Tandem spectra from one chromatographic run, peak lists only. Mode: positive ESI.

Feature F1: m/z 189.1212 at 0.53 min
[75.0459, 6]
[86.0891, 79]
[87.0919, 4]
[88.0354, 10]
[89.0378, 5]
[102.0517, 3]
[108.9532, 4]
[110.0669, 6]
[116.0649, 2]
[132.0972, 91]
[133.0969, 4]
[136.0720, 3]
[141.0592, 5]
[142.1189, 2]
[143.1133, 100]
[144.1138, 8]
[145.1269, 3]
[146.0235, 3]
[159.1076, 2]
[159.9610, 2]
[171.1088, 8]
[172.1113, 2]
[183.1281, 2]
[189.1209, 36]

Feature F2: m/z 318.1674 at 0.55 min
[84.0365, 6]
[86.0890, 100]
[88.0311, 3]
[90.0471, 4]
[116.0656, 3]
[120.0599, 4]
[124.0351, 7]
[128.1022, 3]
[129.0965, 4]
[173.1256, 27]
[174.1301, 4]
[183.1098, 6]
[185.1615, 5]
[199.1060, 4]
[200.1364, 6]
[201.1224, 35]
[202.1241, 4]
[203.1006, 15]
[205.0785, 31]
[211.1401, 3]
[213.1576, 3]
[215.1394, 15]
[228.1342, 4]
[229.1167, 40]
[230.1203, 5]
[302.1750, 3]
[316.1866, 16]
[318.1641, 5]

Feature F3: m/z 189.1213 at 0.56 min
[86.0896, 49]
[87.0919, 3]
[132.0969, 100]
[133.1001, 13]
[143.1125, 78]
[171.0996, 3]
[189.1199, 29]

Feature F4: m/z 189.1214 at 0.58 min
[86.0896, 72]
[87.0920, 10]
[98.0573, 6]
[113.9580, 10]
[131.9333, 4]
[132.0972, 100]
[139.0941, 5]
[139.9068, 8]
[143.1139, 99]
[144.8349, 5]
[145.0742, 8]
[146.0280, 7]
[166.0965, 5]
[177.9890, 10]
[189.1200, 51]

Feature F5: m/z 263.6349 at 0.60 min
[84.0369, 78]
[85.0383, 4]
[86.0888, 30]
[87.0909, 3]
[93.0396, 4]
[95.0538, 4]
[102.0491, 10]
[110.0648, 100]
[111.0717, 4]
[113.0645, 6]
[124.0358, 4]
[129.0960, 4]
[138.0592, 4]
[141.0616, 9]
[143.1141, 4]
[157.1310, 5]
[166.0556, 5]
[169.0577, 7]
[171.1103, 4]
[199.1124, 17]
[209.1019, 8]
[210.1056, 5]
[227.1121, 53]
[228.1148, 11]
[244.1663, 5]
[251.1487, 6]
[254.1505, 5]
[255.1312, 7]

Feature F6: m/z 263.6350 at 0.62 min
[83.0528, 3]
[84.0368, 100]
[85.0400, 4]
[86.0889, 28]
[90.0479, 5]
[96.0352, 3]
[102.0488, 13]
[110.0652, 76]
[111.0672, 5]
[113.0653, 6]
[141.0601, 10]
[143.1152, 6]
[156.0717, 2]
[157.1295, 7]
[166.0590, 5]
[169.0570, 8]
[199.1121, 16]
[209.1027, 7]
[210.1037, 10]
[223.1555, 2]
[227.1125, 59]
[228.1151, 6]
[232.1172, 3]
[244.1636, 6]
[251.1507, 4]
[254.1464, 5]
[255.1321, 6]

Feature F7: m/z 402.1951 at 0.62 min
[84.0368, 36]
[84.0734, 84]
[86.0877, 9]
[101.1020, 16]
[102.0504, 33]
[129.0978, 23]
[130.0446, 29]
[136.0715, 17]
[138.1237, 10]
[148.0567, 100]
[149.0614, 10]
[157.0928, 11]
[167.0806, 9]
[185.0870, 11]
[187.1060, 13]
[195.1107, 8]
[213.1247, 9]
[217.0807, 13]
[235.0911, 42]
[240.1304, 15]
[279.1322, 11]
[314.1336, 17]
[332.1438, 26]
[373.1779, 20]
[374.1810, 9]
[384.6760, 14]
[393.1876, 12]
[393.6848, 8]

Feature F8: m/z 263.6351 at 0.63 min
[75.0487, 3]
[83.0538, 4]
[84.0367, 100]
[85.0416, 8]
[86.0898, 25]
[87.0936, 4]
[90.0489, 4]
[93.0386, 3]
[95.0549, 3]
[96.0361, 3]
[102.0478, 7]
[110.0655, 96]
[111.0682, 6]
[113.0640, 3]
[141.0628, 13]
[143.1132, 12]
[157.1295, 8]
[169.0554, 3]
[199.1123, 13]
[209.0994, 10]
[210.1043, 5]
[223.1558, 4]
[227.1127, 61]
[228.1175, 5]
[234.1189, 3]
[244.1646, 5]
[251.1544, 4]
[254.1465, 3]

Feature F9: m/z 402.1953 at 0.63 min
[84.0364, 23]
[84.0725, 74]
[85.0763, 11]
[86.0894, 9]
[102.0483, 35]
[110.0666, 8]
[129.0982, 12]
[130.0453, 10]
[136.0710, 9]
[148.0558, 100]
[157.0925, 9]
[167.0806, 6]
[213.1194, 7]
[217.0812, 11]
[235.0925, 31]
[258.1385, 11]
[279.1315, 11]
[285.1545, 13]
[313.1847, 6]
[314.1365, 16]
[315.1405, 6]
[332.1451, 24]
[355.1646, 8]
[356.1504, 7]
[373.1722, 11]
[384.1836, 6]
[384.6736, 13]
[393.1885, 19]

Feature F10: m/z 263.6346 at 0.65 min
[83.0514, 5]
[84.0365, 78]
[84.0725, 4]
[86.0889, 36]
[90.0487, 5]
[102.0490, 19]
[110.0660, 100]
[111.0679, 5]
[113.0661, 4]
[122.0694, 3]
[124.0373, 4]
[130.0820, 4]
[138.0619, 8]
[141.0616, 8]
[143.1137, 9]
[157.1309, 10]
[166.0597, 7]
[169.0573, 10]
[199.1145, 12]
[209.1015, 4]
[210.1042, 8]
[219.1086, 5]
[227.1131, 53]
[228.1175, 6]
[244.1648, 6]
[247.1046, 3]
[251.1438, 6]
[254.1516, 7]

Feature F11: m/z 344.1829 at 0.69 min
[86.0879, 14]
[97.0217, 3]
[102.0490, 10]
[110.0652, 8]
[118.0806, 7]
[127.0864, 4]
[130.0468, 5]
[148.0599, 4]
[155.0772, 9]
[181.0939, 3]
[183.1032, 6]
[187.1447, 4]
[197.0897, 12]
[198.0971, 4]
[199.1073, 68]
[209.0882, 4]
[211.1157, 5]
[215.1384, 4]
[227.1017, 100]
[228.1034, 4]
[229.1175, 34]
[230.1109, 5]
[245.1134, 4]
[247.1277, 19]
[248.1315, 5]
[326.1725, 6]
[326.6688, 3]
[344.1853, 98]

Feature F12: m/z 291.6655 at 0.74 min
[84.0362, 97]
[84.0730, 36]
[86.0881, 4]
[95.0462, 4]
[118.0814, 20]
[120.0748, 25]
[127.0807, 4]
[129.0588, 14]
[129.0967, 100]
[130.0999, 15]
[139.0817, 6]
[146.0550, 5]
[158.0556, 6]
[167.0757, 6]
[176.1029, 4]
[179.1149, 4]
[191.1179, 6]
[195.1122, 9]
[212.0999, 12]
[215.1374, 33]
[216.1356, 5]
[223.0698, 5]
[226.1572, 4]
[240.1331, 19]
[247.1062, 8]
[260.1486, 26]
[260.1751, 4]
[283.1514, 14]

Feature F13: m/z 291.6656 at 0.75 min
[84.0360, 84]
[84.0729, 30]
[85.0763, 6]
[86.0943, 5]
[101.0642, 5]
[118.0796, 23]
[120.0743, 64]
[129.0602, 18]
[129.0965, 100]
[131.0759, 6]
[132.0371, 6]
[147.1070, 6]
[176.0800, 5]
[191.1131, 32]
[211.1184, 6]
[212.1081, 7]
[215.1373, 46]
[216.1407, 10]
[219.1070, 14]
[221.0757, 6]
[223.1070, 15]
[240.1323, 32]
[247.1086, 10]
[254.1531, 19]
[260.1483, 29]
[270.1566, 8]
[283.1552, 16]
[284.1537, 6]

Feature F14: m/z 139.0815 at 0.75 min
[83.0479, 1]
[93.0378, 1]
[93.0544, 2]
[94.0605, 2]
[96.0656, 2]
[108.0608, 5]
[109.0692, 13]
[110.0604, 1]
[110.0744, 2]
[121.0702, 51]
[122.0554, 1]
[122.0718, 2]
[139.0816, 100]

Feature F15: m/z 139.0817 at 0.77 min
[80.0381, 1]
[93.0366, 2]
[94.0531, 2]
[95.0604, 1]
[96.0633, 5]
[108.0623, 3]
[108.0810, 1]
[109.0694, 12]
[110.0735, 3]
[111.0836, 2]
[120.0541, 1]
[121.0703, 40]
[122.0759, 2]
[125.0424, 1]
[134.9412, 1]
[139.0818, 100]

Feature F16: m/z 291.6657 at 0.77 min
[84.0367, 100]
[84.0717, 37]
[118.0812, 31]
[120.0766, 60]
[129.0562, 11]
[129.0959, 85]
[130.0617, 12]
[130.1008, 11]
[131.0766, 8]
[137.1063, 7]
[187.1363, 12]
[191.1182, 22]
[195.1092, 8]
[197.1229, 7]
[202.0349, 7]
[202.0754, 7]
[209.0872, 9]
[215.1363, 52]
[225.1222, 7]
[240.0956, 11]
[240.1342, 29]
[241.1373, 13]
[248.1153, 8]
[254.1493, 15]
[260.1499, 58]
[274.1510, 9]
[283.1494, 11]
[286.1004, 7]

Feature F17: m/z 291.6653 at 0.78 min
[84.0360, 82]
[84.0730, 55]
[84.9529, 12]
[86.0889, 18]
[115.0458, 14]
[118.0785, 21]
[120.0719, 30]
[127.0305, 13]
[129.0963, 100]
[143.0558, 14]
[157.0667, 14]
[171.0726, 23]
[173.1293, 14]
[179.0988, 15]
[180.0882, 13]
[183.1411, 16]
[187.1062, 47]
[212.1070, 12]
[215.1340, 36]
[216.1160, 13]
[230.1470, 14]
[240.1333, 70]
[247.1100, 13]
[253.0887, 15]
[256.1713, 12]
[260.1484, 23]
[275.1639, 17]
[285.1123, 23]

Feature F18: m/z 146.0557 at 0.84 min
[91.0472, 11]
[117.0494, 4]
[118.0593, 68]
[119.0428, 1]
[119.0644, 7]
[146.0551, 100]

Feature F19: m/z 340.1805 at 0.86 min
[84.0374, 15]
[86.0901, 28]
[101.0646, 12]
[110.0655, 100]
[115.0810, 6]
[130.0453, 21]
[147.0718, 41]
[155.0880, 59]
[158.0899, 6]
[176.0806, 7]
[186.0860, 10]
[188.0710, 8]
[221.0980, 7]
[227.1013, 46]
[228.1021, 11]
[235.1159, 6]
[244.1268, 72]
[249.0950, 22]
[260.1092, 8]
[266.1230, 54]
[267.1273, 13]
[288.1085, 32]
[299.1663, 7]
[299.2016, 6]
[300.1747, 7]
[305.1321, 9]
[323.1469, 56]
[324.1531, 5]

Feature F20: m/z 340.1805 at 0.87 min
[83.0536, 6]
[84.0365, 11]
[86.0895, 18]
[101.0638, 6]
[110.0645, 100]
[115.0796, 6]
[123.0490, 4]
[130.0449, 17]
[147.0719, 28]
[155.0877, 43]
[169.0553, 5]
[186.0817, 4]
[188.0694, 5]
[205.1190, 5]
[221.1044, 9]
[227.1022, 32]
[231.0872, 5]
[244.1275, 78]
[249.0984, 13]
[266.1264, 30]
[267.1312, 9]
[271.1716, 4]
[287.1208, 5]
[288.1115, 17]
[299.1703, 7]
[305.1370, 11]
[323.1460, 43]
[325.1538, 5]

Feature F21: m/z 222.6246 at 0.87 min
[84.0068, 4]
[84.0361, 66]
[86.0880, 27]
[87.0915, 9]
[87.9398, 4]
[91.0393, 6]
[101.0582, 4]
[105.0460, 4]
[115.0831, 22]
[119.0254, 4]
[121.0753, 5]
[124.0312, 7]
[127.0851, 5]
[128.1041, 7]
[130.0453, 100]
[136.0929, 12]
[147.0627, 5]
[158.0571, 8]
[166.1205, 7]
[173.1214, 40]
[174.1239, 11]
[178.0575, 5]
[191.1095, 5]
[199.0064, 5]
[201.1211, 11]
[202.1195, 6]
[212.1235, 5]
[213.1268, 5]

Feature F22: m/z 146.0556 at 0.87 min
[86.0876, 3]
[91.0477, 19]
[117.0547, 8]
[118.0590, 100]
[122.0187, 7]
[143.0352, 3]
[144.0788, 4]
[146.0556, 98]

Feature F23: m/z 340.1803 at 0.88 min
[84.0360, 23]
[86.0895, 28]
[110.0648, 100]
[111.0653, 4]
[115.0823, 9]
[120.0736, 5]
[130.0453, 9]
[138.0634, 7]
[147.0720, 39]
[155.0888, 40]
[176.0777, 6]
[186.0843, 6]
[221.1042, 7]
[226.1186, 5]
[227.1000, 36]
[228.1061, 6]
[244.1285, 85]
[245.1307, 8]
[249.0940, 23]
[260.1165, 9]
[266.1231, 42]
[271.1758, 6]
[287.1252, 6]
[288.1043, 13]
[289.1100, 6]
[305.1342, 21]
[306.1165, 6]
[323.1455, 36]

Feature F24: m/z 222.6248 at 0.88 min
[84.0365, 83]
[85.0402, 7]
[85.0783, 3]
[86.0889, 33]
[87.0460, 7]
[102.0476, 9]
[111.0702, 3]
[113.1013, 6]
[115.0823, 26]
[116.0616, 7]
[120.0746, 6]
[127.0863, 4]
[130.0452, 100]
[132.0757, 5]
[136.0885, 18]
[147.0714, 8]
[158.9074, 3]
[161.1040, 3]
[166.0820, 4]
[169.0273, 3]
[173.1249, 80]
[184.0946, 7]
[185.1613, 3]
[191.1079, 4]
[199.1071, 4]
[199.1272, 3]
[201.1185, 18]
[202.1282, 5]

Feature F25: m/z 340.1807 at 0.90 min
[84.0355, 20]
[86.0891, 23]
[101.0628, 10]
[110.0646, 100]
[111.0682, 10]
[115.0806, 6]
[130.0442, 18]
[138.0639, 8]
[147.0719, 32]
[148.0780, 7]
[155.0884, 41]
[168.0736, 6]
[176.0753, 6]
[186.0832, 7]
[221.1011, 7]
[227.1011, 49]
[229.1505, 5]
[244.1293, 78]
[245.1300, 13]
[248.1179, 7]
[249.0992, 13]
[260.1161, 8]
[266.1237, 49]
[271.1808, 5]
[288.1098, 10]
[305.1359, 24]
[306.1176, 5]
[323.1452, 48]

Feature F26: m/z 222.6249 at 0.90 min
[82.0203, 3]
[84.0367, 78]
[85.0417, 3]
[86.0872, 28]
[105.0645, 4]
[115.0790, 23]
[120.0741, 9]
[124.0335, 3]
[126.0876, 4]
[128.0741, 3]
[129.0611, 4]
[130.0452, 100]
[130.9777, 3]
[131.0384, 4]
[136.0911, 7]
[138.1224, 5]
[147.0742, 6]
[155.0517, 4]
[155.1275, 4]
[166.0838, 3]
[166.1205, 8]
[170.0596, 6]
[173.1240, 43]
[174.1268, 8]
[181.0885, 3]
[201.1193, 26]
[202.1200, 7]
[221.1037, 4]

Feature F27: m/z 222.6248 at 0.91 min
[84.0361, 68]
[84.0743, 4]
[85.0403, 3]
[86.0893, 24]
[87.0467, 4]
[101.0633, 3]
[102.0498, 4]
[110.9687, 2]
[112.0813, 2]
[115.0817, 22]
[128.1004, 3]
[130.0443, 100]
[131.0482, 10]
[136.0938, 4]
[147.0742, 4]
[148.0764, 3]
[154.9355, 2]
[156.1049, 3]
[159.9635, 5]
[167.1169, 2]
[173.1245, 44]
[191.1352, 3]
[199.1075, 7]
[200.1114, 4]
[201.1206, 34]
[202.1272, 5]
[208.0783, 2]
[211.1440, 3]

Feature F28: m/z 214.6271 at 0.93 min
[84.0373, 94]
[84.9512, 8]
[85.0378, 6]
[86.0513, 10]
[86.0895, 29]
[98.0546, 7]
[100.0431, 4]
[101.0678, 8]
[115.0794, 29]
[128.0926, 15]
[129.1016, 5]
[130.0443, 100]
[131.0459, 12]
[138.1256, 4]
[147.0705, 5]
[148.0818, 6]
[156.1003, 7]
[157.1306, 14]
[159.0775, 5]
[162.0073, 12]
[162.0976, 6]
[181.0872, 7]
[185.1267, 26]
[186.1304, 5]
[187.0415, 6]
[187.1185, 10]
[189.0169, 9]
[197.0601, 5]

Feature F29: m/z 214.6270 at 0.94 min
[84.0362, 57]
[84.0761, 3]
[86.0891, 28]
[89.0639, 3]
[98.0517, 2]
[101.0647, 3]
[102.0489, 5]
[115.0815, 15]
[128.0960, 3]
[129.0969, 3]
[130.0441, 100]
[131.0447, 3]
[141.1036, 4]
[147.0703, 6]
[148.0695, 4]
[148.1072, 3]
[150.1037, 3]
[157.1313, 34]
[158.1295, 2]
[166.1156, 4]
[168.0983, 8]
[182.0540, 3]
[183.1424, 4]
[184.1532, 3]
[185.1263, 12]
[197.1235, 3]
[198.1223, 3]
[206.1143, 3]

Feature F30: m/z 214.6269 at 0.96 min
[84.0363, 49]
[85.0527, 3]
[86.0877, 14]
[87.0912, 3]
[102.0484, 4]
[115.0798, 11]
[116.0620, 3]
[125.0618, 2]
[128.0909, 6]
[130.0445, 100]
[131.0454, 8]
[135.0886, 2]
[136.9451, 2]
[138.1190, 2]
[147.0769, 3]
[157.1290, 21]
[168.0977, 3]
[169.1091, 2]
[181.0936, 2]
[183.0986, 2]
[183.1447, 3]
[185.1260, 14]
[186.1642, 3]
[187.1176, 3]
[192.1267, 2]
[199.1089, 3]
[211.1426, 3]
[213.1232, 4]

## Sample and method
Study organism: Homo sapiens
Acquired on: maXis
Study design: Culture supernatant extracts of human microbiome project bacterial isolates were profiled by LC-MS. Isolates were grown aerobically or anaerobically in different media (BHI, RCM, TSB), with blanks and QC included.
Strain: Actinomyces sp. F0386
Method: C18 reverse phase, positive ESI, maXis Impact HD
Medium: tryptic soy broth
Setting: aerobic
Material: culture supernatant
Extract: SPE, 100% methanol elution
Title: HMP cultures full set
